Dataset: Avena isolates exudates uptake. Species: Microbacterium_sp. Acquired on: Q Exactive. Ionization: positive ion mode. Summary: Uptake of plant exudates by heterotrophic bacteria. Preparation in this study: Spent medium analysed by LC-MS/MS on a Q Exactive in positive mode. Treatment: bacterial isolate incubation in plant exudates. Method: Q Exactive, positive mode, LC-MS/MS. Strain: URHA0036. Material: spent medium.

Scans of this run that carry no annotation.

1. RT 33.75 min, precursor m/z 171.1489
picco 72.0453 int. 0.33 | picco 83.0863 int. 0.08 | picco 89.0716 int. 0.73 | picco 99.0388 int. 0.02 | picco 171.1494 int. 1.00

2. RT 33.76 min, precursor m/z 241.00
picco 50.0676 int. 0.04 | picco 59.0733 int. 0.05 | picco 121.0931 int. 0.05 | picco 146.1075 int. 0.05 | picco 213.9925 int. 0.12 | picco 232.0035 int. 0.10 | picco 241.0039 int. 1.00

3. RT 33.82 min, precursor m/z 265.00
picco 91.9619 int. 0.04 | picco 223.9770 int. 0.31 | picco 241.9877 int. 1.00 | picco 256.0029 int. 0.21 | picco 265.0038 int. 0.74

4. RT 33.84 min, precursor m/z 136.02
picco 62.9824 int. 0.06 | picco 81.0704 int. 0.08 | picco 83.0083 int. 0.05 | picco 95.0861 int. 0.12 | picco 136.0219 int. 1.00

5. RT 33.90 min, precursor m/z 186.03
picco 83.0861 int. 0.04 | picco 88.0223 int. 0.49 | picco 163.0184 int. 1.00 | picco 181.0290 int. 0.93

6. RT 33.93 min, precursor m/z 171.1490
picco 72.0452 int. 0.49 | picco 83.0864 int. 0.10 | picco 89.0716 int. 0.86 | picco 114.9619 int. 0.03 | picco 171.1495 int. 1.00

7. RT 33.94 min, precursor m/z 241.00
picco 89.8875 int. 0.06 | picco 213.9930 int. 0.28 | picco 223.9763 int. 0.11 | picco 232.0033 int. 0.13 | picco 241.0037 int. 1.00

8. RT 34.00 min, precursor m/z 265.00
picco 140.8601 int. 0.05 | picco 174.2215 int. 0.05 | picco 217.9849 int. 0.06 | picco 223.9772 int. 0.38 | picco 241.9877 int. 1.00 | picco 256.0030 int. 0.26 | picco 265.0039 int. 0.98

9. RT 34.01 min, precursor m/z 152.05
picco 51.0738 int. 0.01 | picco 58.0661 int. 0.23 | picco 59.0739 int. 0.29 | picco 86.9437 int. 0.02 | picco 89.8885 int. 0.02 | picco 152.0474 int. 1.00

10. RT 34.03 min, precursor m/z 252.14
picco 72.9423 int. 0.07 | picco 75.0004 int. 0.06 | picco 98.9847 int. 1.00 | picco 104.1076 int. 0.46 | picco 132.1025 int. 0.09 | picco 212.8397 int. 0.07 | picco 216.0856 int. 0.07 | picco 241.9873 int. 0.15

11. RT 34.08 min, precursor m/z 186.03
picco 64.0046 int. 0.04 | picco 82.1012 int. 0.03 | picco 83.0863 int. 0.04 | picco 88.0223 int. 0.51 | picco 163.0184 int. 1.00 | picco 181.0290 int. 0.79

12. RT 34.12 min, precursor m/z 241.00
picco 54.0703 int. 0.44 | picco 67.0560 int. 0.43 | picco 160.1832 int. 0.53 | picco 213.9922 int. 1.00 | picco 223.9778 int. 0.98 | picco 232.0037 int. 0.85
